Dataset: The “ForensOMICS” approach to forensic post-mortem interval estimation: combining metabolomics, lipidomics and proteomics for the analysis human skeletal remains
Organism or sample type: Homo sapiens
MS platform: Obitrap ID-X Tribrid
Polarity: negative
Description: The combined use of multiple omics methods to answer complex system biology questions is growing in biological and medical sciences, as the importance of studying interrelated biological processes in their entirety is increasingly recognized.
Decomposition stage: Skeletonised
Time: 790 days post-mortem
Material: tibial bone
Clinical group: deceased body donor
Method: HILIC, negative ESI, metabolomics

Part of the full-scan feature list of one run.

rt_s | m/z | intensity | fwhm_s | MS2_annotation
117 | 688.415 | 4.5e5 | 6 |
117 | 371.064 | 1.5e5 | 6 |
118 | 732.437 | 2.8e5 | 4 |
118 | 582.360 | 1.9e5 | 5 |
119 | 558.414 | 5.1e5 | 5 |
119 | 542.419 | 7.1e5 | 4 |
119 | 407.185 | 2.8e5 | 7 |
119 | 439.352 | 1.6e5 | 6 |
119 | 782.428 | 1.4e5 | 5 |
120 | 584.430 | 2.3e5 | 6 |
120 | 519.194 | 1.4e5 | 12 |
120 | 572.430 | 1.4e5 | 5 |
120 | 365.229 | 1.4e5 | 13 |
120 | 490.279 | 1.2e6 | 5 |
120 | 365.216 | 1.4e5 | 6 |
121 | 639.464 | 2.2e5 | 5 |
121 | 367.231 | 1.7e5 | 8 |
121 | 661.446 | 1.5e5 | 5 |
121 | 671.472 | 1.2e5 | 6 |
122 | 566.419 | 1.7e5 | 6 |
122 | 381.230 | 1.5e5 | 5 |
122 | 598.511 | 2.8e5 | 9 |
122 | 605.480 | 1.8e5 | 7 |
122 | 595.492 | 1.7e5 | 6 |
122 | 641.424 | 1.6e5 | 9 |
123 | 619.493 | 2.9e5 | 8 |
123 | 796.443 | 2.2e5 | 6 |
123 | 573.368 | 2.1e5 | 5 |
123 | 531.352 | 1.4e5 | 6 |
123 | 615.009 | 3.6e5 | 6 |
123 | 451.206 | 2.0e5 | 13 |
124 | 503.220 | 2.7e5 | 13 |
124 | 704.574 | 1.5e5 | 12 |
124 | 586.446 | 1.5e6 | 6 |
124 | 429.299 | 2.4e5 | 6 |
124 | 620.496 | 1.3e5 | 8 |
125 | 473.281 | 2.9e6 | 5 | C28H42O4P-
125 | 773.546 | 6.0e5 | 5 |
125 | 383.219 | 4.3e5 | 11 |
125 | 744.473 | 2.8e5 | 4 |
125 | 353.214 | 1.4e5 | 9 |
125 | 742.459 | 1.4e5 | 5 |
125 | 571.492 | 1.3e5 | 8 |
126 | 599.523 | 8.6e6 | 7 | C36H71O6-
126 | 367.245 | 4.3e6 | 10 |
126 | 621.505 | 3.0e6 | 8 | C36H70NaO6-
126 | 568.435 | 9.2e5 | 5 |
126 | 435.232 | 9.1e5 | 12 |
126 | 689.492 | 8.7e5 | 7 |
126 | 851.497 | 7.2e5 | 6 |
126 | 597.508 | 6.7e5 | 9 |
126 | 484.308 | 6.1e5 | 11 |
126 | 745.618 | 5.0e5 | 12 |
126 | 637.480 | 3.6e5 | 8 |
126 | 703.571 | 3.2e5 | 12 |
126 | 943.752 | 2.8e5 | 6 |
126 | 757.480 | 2.6e5 | 7 |
126 | 439.341 | 2.6e5 | 5 |
126 | 805.492 | 2.0e5 | 6 |
126 | 429.215 | 1.9e5 | 11 |
126 | 381.245 | 1.6e5 | 6 |
126 | 741.455 | 1.6e5 | 6 |
126 | 725.386 | 1.6e5 | 7 |
126 | 384.235 | 1.4e5 | 8 |
126 | 705.467 | 1.4e5 | 9 |
126 | 556.347 | 1.3e5 | 13 |
126 | 489.276 | 5.6e6 | 5 |
126 | 570.450 | 2.2e6 | 5 |
126 | 631.531 | 1.7e6 | 10 |
126 | 821.487 | 1.1e6 | 7 |
126 | 399.182 | 3.5e5 | 5 |
126 | 760.468 | 3.3e5 | 5 |
126 | 775.482 | 1.9e5 | 6 |
126 | 1011.739 | 1.6e5 | 6 |
126 | 363.219 | 1.3e5 | 5 |
127 | 612.461 | 2.1e5 | 5 |
127 | 357.216 | 1.9e5 | 8 |
127 | 811.459 | 1.4e5 | 6 |
128 | 598.394 | 3.6e5 | 13 |
128 | 863.497 | 2.0e5 | 6 |
130 | 571.207 | 1.8e5 | 14 |
130 | 665.006 | 1.5e5 | 4 |
130 | 596.466 | 1.2e5 | 5 |
130 | 681.001 | 2.2e5 | 6 |
130 | 373.043 | 1.5e5 | 6 |
131 | 419.049 | 2.1e5 | 8 |
144 | 447.062 | 1.6e5 | 8 |
144 | 701.424 | 3.2e5 | 6 |
144 | 691.396 | 1.7e5 | 5 |
144 | 718.415 | 1.3e5 | 4 |
145 | 655.419 | 1.9e5 | 5 |
145 | 611.487 | 1.7e5 | 6 |
146 | 479.372 | 5.4e5 | 5 |
147 | 469.276 | 1.2e5 | 5 |
148 | 689.446 | 2.7e5 | 6 |
148 | 479.328 | 1.2e5 | 5 |
148 | 505.210 | 3.0e5 | 5 |
151 | 649.406 | 1.6e5 | 6 |
151 | 659.435 | 5.1e5 | 6 |
151 | 405.266 | 1.8e5 | 8 |
151 | 493.068 | 1.3e5 | 9 |
154 | 416.373 | 2.4e6 | 5 |
157 | 463.341 | 6.5e5 | 6 | C28H47O5-
157 | 581.138 | 3.6e5 | 5 |
157 | 372.274 | 2.1e5 | 5 |
160 | 645.414 | 2.5e5 | 5 |
161 | 591.461 | 1.3e5 | 8 |
163 | 495.313 | 2.2e5 | 9 |
164 | 505.391 | 2.3e5 | 8 |
164 | 609.375 | 1.5e5 | 7 | PG 24:0, C30H59O10P [M-H]-
167 | 368.081 | 2.3e5 | 73 |
168 | 475.341 | 6.2e5 | 5 | C29H47O5-
168 | 616.350 | 3.4e5 | 15 |
168 | 659.399 | 2.7e5 | 13 |
168 | 491.357 | 4.0e6 | 15 |
168 | 379.267 | 7.1e5 | 11 |
168 | 465.302 | 6.2e5 | 5 |
168 | 587.505 | 2.6e5 | 5 |
168 | 368.245 | 2.2e5 | 9 |
168 | 494.358 | 1.3e5 | 10 |
169 | 419.318 | 3.5e5 | 15 |
169 | 446.904 | 1.9e5 | 24 |
169 | 511.471 | 1.7e5 | 4 | C32H63O4-
169 | 482.358 | 1.3e5 | 5 |
170 | 384.933 | 2.9e5 | 18 |
170 | 520.908 | 2.2e5 | 11 |
170 | 588.895 | 1.6e5 | 8 |
170 | 458.877 | 1.3e5 | 13 |
170 | 377.271 | 9.2e6 | 12 |
170 | 449.310 | 1.9e6 | 16 |
170 | 355.157 | 1.8e6 | 5 |
170 | 492.360 | 1.4e6 | 15 |
170 | 367.242 | 1.0e6 | 9 |
170 | 658.397 | 5.6e5 | 13 |
170 | 394.261 | 5.0e5 | 13 |
170 | 369.239 | 4.1e5 | 9 |
170 | 544.311 | 3.0e5 | 9 |
170 | 481.329 | 3.0e5 | 11 |
170 | 509.328 | 2.8e5 | 4 |
170 | 405.266 | 2.6e5 | 8 |
170 | 452.921 | 2.6e5 | 26 |
170 | 569.334 | 2.1e5 | 11 |
170 | 371.315 | 2.1e5 | 7 |
170 | 439.282 | 2.1e5 | 8 |
170 | 403.287 | 2.0e5 | 10 |
170 | 691.534 | 1.7e5 | 9 |
170 | 405.302 | 1.3e5 | 10 |
171 | 580.529 | 4.1e5 | 6 |
171 | 420.321 | 1.6e5 | 9 |
171 | 511.174 | 1.4e5 | 15 |
171 | 390.890 | 1.3e5 | 16 |
173 | 453.393 | 2.9e5 | 6 |
173 | 578.513 | 2.5e5 | 5 |
173 | 730.436 | 1.4e5 | 15 |
174 | 613.521 | 5.0e5 | 6 |
174 | 563.502 | 2.2e5 | 5 |
174 | 381.172 | 1.2e6 | 7 |
174 | 593.476 | 2.1e5 | 6 | C36H65O6-
174 | 727.607 | 1.7e5 | 7 |
176 | 360.266 | 1.9e5 | 5 |
176 | 370.295 | 2.9e5 | 6 |
177 | 487.341 | 1.2e5 | 5 | C30H47O5-
179 | 655.157 | 1.0e6 | 5 |
183 | 419.351 | 1.8e5 | 6 |
190 | 459.346 | 1.2e5 | 7 |
191 | 356.324 | 1.3e5 | 17 |
193 | 355.320 | 5.3e5 | 17 | C22H43O3-
193 | 381.336 | 2.5e5 | 17 |
201 | 658.397 | 3.6e5 | 10 |
201 | 616.350 | 2.5e5 | 9 |
203 | 379.267 | 3.9e5 | 7 |
203 | 615.536 | 2.4e5 | 6 |
203 | 383.188 | 1.3e6 | 5 |
203 | 367.242 | 5.4e5 | 7 |
203 | 394.261 | 4.6e5 | 7 |
203 | 481.329 | 2.0e5 | 7 |
203 | 567.533 | 1.4e5 | 5 |
203 | 569.334 | 1.4e5 | 7 |
204 | 399.346 | 2.7e6 | 9 | C24H47O4-
204 | 481.424 | 3.4e5 | 8 | C30H57O4-
204 | 544.311 | 2.0e5 | 6 |
204 | 551.466 | 1.9e5 | 7 | C34H63O5-
204 | 731.620 | 1.7e5 | 6 |
204 | 730.436 | 1.2e5 | 10 |
205 | 723.466 | 9.8e5 | 6 |
205 | 517.388 | 4.7e5 | 6 |
207 | 372.310 | 2.0e5 | 6 |
207 | 362.282 | 1.4e5 | 6 |
210 | 729.175 | 6.6e5 | 6 |
211 | 746.165 | 1.5e5 | 5 |
212 | 369.336 | 3.9e5 | 17 | C23H45O3-
212 | 590.444 | 2.9e5 | 8 |
215 | 427.232 | 2.6e6 | 5 |
215 | 417.203 | 6.2e5 | 5 |
215 | 381.227 | 1.8e5 | 5 |
215 | 495.220 | 1.2e5 | 5 |
217 | 578.485 | 1.3e5 | 9 |
219 | 577.481 | 3.1e5 | 10 | C36H65O5-
219 | 913.580 | 2.0e5 | 6 |
222 | 961.601 | 4.4e5 | 5 |
222 | 951.572 | 2.0e5 | 5 |
222 | 915.593 | 1.4e5 | 6 |
222 | 978.591 | 1.3e5 | 6 |
226 | 354.279 | 2.3e5 | 5 |
230 | 505.330 | 1.3e5 | 5 |
232 | 618.475 | 2.2e5 | 6 | C34H68NO6S-
234 | 383.351 | 2.7e6 | 16 | C24H47O3-
234 | 451.339 | 1.7e5 | 15 |
234 | 715.625 | 1.3e5 | 13 |
236 | 469.259 | 1.7e5 | 6 |
244 | 459.325 | 3.5e5 | 5 |
246 | 579.497 | 6.5e5 | 11 |
248 | 577.481 | 1.7e5 | 10 |
252 | 573.450 | 1.3e5 | 6 | C36H61O5-
254 | 793.165 | 1.2e5 | 6 |
254 | 803.194 | 5.4e5 | 6 |
254 | 820.184 | 1.9e5 | 6 |
256 | 1151.701 | 1.3e5 | 6 |
258 | 564.342 | 3.4e5 | 6 |
267 | 459.325 | 2.8e5 | 5 |
267 | 397.367 | 1.2e5 | 21 |
277 | 581.513 | 2.9e6 | 7 |
277 | 649.500 | 1.6e5 | 7 |
278 | 505.330 | 4.5e5 | 6 | C33H45O4-
278 | 579.497 | 1.9e5 | 7 |
278 | 619.307 | 1.8e5 | 6 |
281 | 562.518 | 2.4e5 | 8 |
283 | 807.500 | 2.7e5 | 6 | PI 32:1, C41H77O13P [M-H]-
283 | 382.310 | 1.4e5 | 6 |
294 | 461.362 | 1.7e5 | 6 |
299 | 719.484 | 1.7e5 | 6 | PG 32:1, C38H73O10P [M-H]-
305 | 575.466 | 3.5e5 | 6 |
308 | 676.477 | 1.2e5 | 6 |
311 | 877.212 | 4.3e5 | 6 |
312 | 878.213 | 3.9e5 | 6 |
312 | 894.202 | 1.9e5 | 5 |
317 | 505.330 | 1.4e5 | 6 |
319 | 459.325 | 2.2e5 | 6 |
319 | 787.519 | 1.3e5 | 6 |
319 | 719.532 | 1.3e6 | 6 |
328 | 745.547 | 9.8e5 | 7 | SM 34:2;O2, C39H77N2O6P [M+HCOO]-
340 | 526.446 | 1.3e5 | 7 |
343 | 577.481 | 4.3e5 | 6 | C36H65O5-
346 | 409.309 | 1.4e5 | 6 |
346 | 552.461 | 1.9e5 | 6 | C33H62NO5-
347 | 572.430 | 2.4e6 | 6 |
354 | 733.548 | 8.6e5 | 6 |
355 | 643.440 | 1.9e5 | 5 |
355 | 801.535 | 1.2e5 | 6 |
364 | 763.559 | 6.0e5 | 6 |
366 | 598.503 | 2.8e5 | 8 | C35H68NO6-
367 | 588.474 | 1.5e5 | 7 |
367 | 615.493 | 1.3e5 | 7 |
369 | 951.230 | 5.0e5 | 6 |
369 | 968.220 | 1.6e5 | 6 |
373 | 514.891 | 1.7e5 | 140 |
378 | 706.597 | 2.2e5 | 9 |
378 | 696.568 | 1.2e5 | 10 |
379 | 752.529 | 1.9e5 | 8 |
379 | 772.555 | 6.8e5 | 6 | C42H78NO11-
379 | 762.527 | 1.5e5 | 6 |
383 | 906.613 | 6.4e5 | 6 | C47H88NO15-
384 | 837.553 | 1.8e5 | 6 |
386 | 1173.756 | 4.2e5 | 6 |
387 | 799.528 | 1.9e5 | 7 |
388 | 747.563 | 1.8e7 | 6 |
388 | 737.535 | 3.1e5 | 7 |
388 | 687.538 | 3.0e5 | 6 |
388 | 877.520 | 2.7e5 | 6 |
388 | 945.507 | 1.9e5 | 7 |
388 | 1019.511 | 1.7e5 | 8 |
388 | 1013.494 | 1.3e5 | 8 |
388 | 815.550 | 2.2e6 | 7 |
388 | 883.537 | 7.2e5 | 7 |
388 | 951.524 | 3.2e5 | 8 |
388 | 805.521 | 1.8e5 | 7 |
391 | 1175.770 | 3.4e5 | 7 |
392 | 659.511 | 2.1e5 | 6 |
396 | 773.579 | 4.8e5 | 7 | SM 36:2;O2, C41H81N2O6P [M+HCOO]-
400 | 508.348 | 3.2e5 | 72 |
406 | 554.477 | 4.4e6 | 6 | C33H64NO5-
406 | 571.467 | 1.6e6 | 6 |
406 | 668.454 | 9.1e5 | 6 |
406 | 622.464 | 3.4e5 | 6 |
406 | 593.488 | 1.4e5 | 6 |
406 | 544.448 | 2.3e6 | 6 |
406 | 708.612 | 2.9e5 | 7 | C42H81NO4 [M+HCOO]-
408 | 698.583 | 1.4e5 | 8 |
409 | 744.561 | 4.3e5 | 5 | C41H78NO10-
409 | 616.513 | 2.5e5 | 5 |
409 | 509.456 | 1.4e5 | 5 |
409 | 606.484 | 1.4e5 | 4 |
409 | 749.579 | 1.8e6 | 6 | SM 34:0;O2, C39H81N2O6P [M+HCOO]-
409 | 817.566 | 2.7e5 | 6 | C41H83N2NaO10P-
410 | 885.553 | 1.2e5 | 6 |
412 | 535.471 | 8.3e5 | 7 | C34H63O4-
412 | 694.469 | 7.3e5 | 6 |
412 | 619.503 | 1.4e5 | 6 |
413 | 580.492 | 4.0e6 | 6 | C35H66NO5-
413 | 570.464 | 2.3e6 | 5 |
413 | 597.483 | 1.5e6 | 6 |
413 | 572.462 | 7.3e5 | 6 |
413 | 648.480 | 3.0e5 | 5 | C36H67NNaO7-
413 | 593.440 | 1.8e5 | 5 |
415 | 699.494 | 1.3e5 | 13 | PA 36:2, C39H73O8P [M-H]-
416 | 1017.219 | 1.3e5 | 5 |
417 | 1025.249 | 4.5e5 | 5 |
417 | 1042.239 | 1.2e5 | 5 |
419 | 618.472 | 2.8e5 | 5 | C37H64NO6-
419 | 829.566 | 1.4e5 | 6 |
419 | 761.579 | 9.3e5 | 5 |
421 | 851.562 | 1.9e5 | 5 | PI 35:0, C44H85O13P [M-H]-
421 | 561.487 | 1.1e6 | 7 | C36H65O4-
421 | 607.492 | 2.0e5 | 6 | C37H67O6-
422 | 559.345 | 2.7e5 | 37 |
426 | 491.358 | 6.1e6 | 149 |
426 | 606.508 | 2.1e5 | 6 | C37H68NO5-
426 | 616.350 | 2.9e5 | 26 |
426 | 610.503 | 1.6e5 | 6 |
426 | 642.376 | 1.3e5 | 16 |
426 | 660.399 | 1.3e5 | 16 |
426 | 600.474 | 1.2e5 | 6 |
427 | 556.492 | 2.4e5 | 5 |
427 | 530.368 | 1.8e5 | 100 |
427 | 596.479 | 1.5e5 | 6 |
427 | 568.492 | 1.3e5 | 5 |
427 | 588.895 | 1.2e5 | 48 |
428 | 367.242 | 1.0e6 | 6 |
428 | 658.397 | 6.7e5 | 23 |
428 | 394.261 | 6.3e5 | 6 |
428 | 691.534 | 3.6e5 | 5 |
428 | 416.282 | 3.2e5 | 5 |
428 | 544.311 | 2.9e5 | 6 |
428 | 641.374 | 2.7e5 | 23 |
428 | 569.334 | 2.6e5 | 8 |
428 | 455.248 | 2.2e5 | 6 |
428 | 520.908 | 1.9e5 | 79 |
428 | 546.464 | 1.8e5 | 4 |
428 | 403.287 | 1.4e5 | 16 |
428 | 617.353 | 1.4e5 | 25 |
428 | 623.498 | 1.2e5 | 5 |
428 | 452.921 | 2.5e5 | 54 |
430 | 600.518 | 1.7e5 | 5 | C35H70NO6-
430 | 648.368 | 1.3e5 | 58 |
431 | 632.498 | 2.4e5 | 8 |
433 | 591.461 | 9.4e5 | 7 | C36H63O6-
434 | 489.393 | 8.9e5 | 7 | C31H53O4-
434 | 581.432 | 2.3e5 | 7 |
434 | 587.502 | 1.4e5 | 4 |
435 | 706.489 | 2.7e5 | 6 |
436 | 585.483 | 9.5e5 | 6 |
436 | 568.492 | 2.9e6 | 6 | C34H66NO5-
436 | 558.464 | 1.5e6 | 6 |
436 | 682.469 | 4.7e5 | 6 |
436 | 636.480 | 2.2e5 | 6 | C35H67NNaO7-
438 | 598.503 | 1.4e6 | 6 | C35H68NO6-
438 | 607.456 | 4.7e5 | 5 |
438 | 615.493 | 4.0e5 | 6 |
438 | 666.490 | 1.5e5 | 6 | C36H69NNaO8-
438 | 588.474 | 9.2e5 | 6 |
438 | 712.480 | 1.6e5 | 6 |
440 | 800.586 | 1.7e5 | 5 |
443 | 594.508 | 1.2e5 | 8 |
444 | 865.586 | 9.0e5 | 6 |
444 | 933.573 | 1.5e5 | 6 |
448 | 775.594 | 3.2e6 | 6 | SM 36:1;O2, C41H83N2O6P [M+HCOO]-
448 | 911.568 | 2.0e5 | 6 |
448 | 843.581 | 5.4e5 | 6 | C43H85N2NaO10P-
450 | 519.404 | 3.9e5 | 5 |
450 | 473.398 | 2.0e5 | 5 |
452 | 509.375 | 2.0e5 | 5 |
452 | 830.588 | 1.7e5 | 5 | PC 36:2, C44H84NO8P [M+HCOO]-
452 | 481.329 | 3.2e5 | 31 |
454 | 801.610 | 3.4e5 | 6 | SM 38:2;O2, C43H85N2O6P [M+HCOO]-
454 | 776.957 | 1.3e5 | 6 |
455 | 559.345 | 2.6e5 | 32 |
455 | 1099.267 | 3.7e5 | 5 |
457 | 716.521 | 1.4e5 | 6 |
460 | 590.490 | 1.4e5 | 3 |
461 | 580.493 | 1.5e5 | 6 |
463 | 582.578 | 1.3e5 | 4 |
463 | 694.491 | 1.7e5 | 7 |
463 | 718.483 | 1.4e5 | 5 |
464 | 1120.018 | 9.2e5 | 5 |
464 | 536.502 | 5.1e5 | 5 |
464 | 616.428 | 2.0e5 | 8 |
464 | 582.508 | 5.5e7 | 5 | C35H68NO5-
464 | 572.480 | 1.2e7 | 7 |
464 | 1109.989 | 1.5e6 | 5 |
464 | 621.519 | 7.3e5 | 7 |
464 | 676.516 | 2.8e5 | 8 |
464 | 634.472 | 1.6e5 | 5 |
464 | 748.574 | 1.6e5 | 7 |
464 | 712.466 | 1.6e5 | 6 |
464 | 626.534 | 1.6e5 | 6 |
465 | 599.498 | 5.4e6 | 8 |
465 | 696.485 | 3.0e6 | 8 |
465 | 650.495 | 2.2e6 | 7 |
465 | 595.485 | 1.7e5 | 8 |
465 | 648.486 | 2.0e5 | 7 |
